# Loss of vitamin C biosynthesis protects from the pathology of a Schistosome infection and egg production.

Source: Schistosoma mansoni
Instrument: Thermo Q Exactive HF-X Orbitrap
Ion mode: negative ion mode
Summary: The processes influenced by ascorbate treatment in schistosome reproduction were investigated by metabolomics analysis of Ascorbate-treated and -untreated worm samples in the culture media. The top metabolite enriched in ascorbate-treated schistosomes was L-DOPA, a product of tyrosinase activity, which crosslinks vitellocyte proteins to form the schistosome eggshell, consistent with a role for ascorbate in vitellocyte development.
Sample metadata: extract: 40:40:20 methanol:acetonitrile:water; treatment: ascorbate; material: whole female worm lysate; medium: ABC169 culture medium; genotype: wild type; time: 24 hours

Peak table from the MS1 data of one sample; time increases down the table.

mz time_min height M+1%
549.940 9.88 1.8e5 -
240.970 9.88 9.4e4 -
201.026 9.90 1.2e6 7
527.958 9.90 8.2e5 25
217.003 9.90 6.7e5 9
165.059 9.90 4.3e5 -
543.944 9.90 3.9e5 -
174.992 9.90 3.5e5 -
656.210 9.90 1.4e5 62
565.926 9.90 1.3e5 -
263.976 9.91 5.6e5 17
375.116 9.91 5.2e5 13
213.008 9.91 5.1e5 -
516.973 9.91 3.8e5 41
252.491 9.91 3.6e5 -
165.015 9.91 3.2e5 -
609.961 9.91 3.1e5 27
294.484 9.91 2.9e5 21
392.904 9.91 2.5e5 -
132.982 9.91 1.9e5 -
202.026 9.91 1.5e5 -
236.992 9.91 9.8e4 -
135.051 9.91 8.5e4 -
565.955 9.91 8.4e4 -
114.056 9.93 1.7e6 -
527.970 9.93 9.0e5 11
264.474 9.93 5.0e5 -
261.073 9.93 4.0e5 11
625.936 9.93 2.4e5 -
243.062 9.93 2.1e5 -
603.957 9.93 2.1e5 -
549.952 9.93 2.1e5 -
301.475 9.93 1.4e5 -
90.971 9.93 1.1e5 -
546.942 9.93 1.1e5 -
535.951 9.93 1.1e5 -
505.775 9.93 9.4e4 -
647.917 9.93 8.5e4 -
311.469 9.95 4.0e5 21
165.015 9.97 3.4e5 -
155.038 9.97 8.6e4 -
405.071 9.99 4.5e5 15
146.046 9.99 1.7e5 -
742.069 9.99 1.3e5 -
565.914 9.99 9.6e4 -
567.124 9.99 9.2e4 -
114.056 10.01 1.4e6 -
113.036 10.01 2.8e5 -
338.067 10.01 2.0e5 -
737.236 10.01 1.8e5 45
308.978 10.01 1.7e5 -
620.020 10.01 1.2e5 -
101.061 10.03 2.2e6 -
247.057 10.03 1.6e6 9
229.047 10.03 7.6e5 -
611.145 10.03 6.1e5 27
304.079 10.03 4.1e5 -
336.899 10.03 1.7e5 -
255.230 10.03 1.6e5 -
158.970 10.03 1.2e5 -
255.310 10.03 1.0e5 -
633.126 10.03 9.6e4 -
211.001 10.03 9.4e4 -
305.069 10.05 3.9e5 33
121.055 10.05 9.9e4 -
402.995 10.07 1.9e6 9
144.975 10.09 1.2e5 -
205.035 10.09 1.1e5 -
132.923 10.09 8.7e4 -
440.950 10.09 8.4e4 -
232.979 10.11 1.3e5 -
424.977 10.11 1.2e5 -
159.066 10.11 1.1e5 -
214.981 10.11 1.0e5 -
164.979 10.13 3.4e5 -
361.100 10.13 2.2e5 21
345.094 10.13 1.4e5 -
340.924 10.13 1.0e5 -
334.090 10.13 1.0e5 -
172.830 10.13 9.5e4 -
154.062 10.15 1.3e6 -
236.024 10.15 3.7e5 -
154.947 10.15 2.8e5 -
258.921 10.15 2.2e5 -
210.932 10.15 1.8e5 -
406.902 10.15 1.8e5 -
554.123 10.15 1.4e5 -
328.925 10.15 1.3e5 -
101.062 10.15 1.1e5 -
312.008 10.15 1.0e5 -
262.955 10.15 9.6e4 -
319.024 10.17 5.2e5 -
243.018 10.17 2.2e5 -
170.057 10.17 1.9e5 -
181.009 10.17 1.7e5 -
170.833 10.17 1.5e5 -
318.028 10.17 1.4e5 -
165.040 10.17 1.3e5 -
220.945 10.17 1.1e5 -
397.002 10.17 1.1e5 -
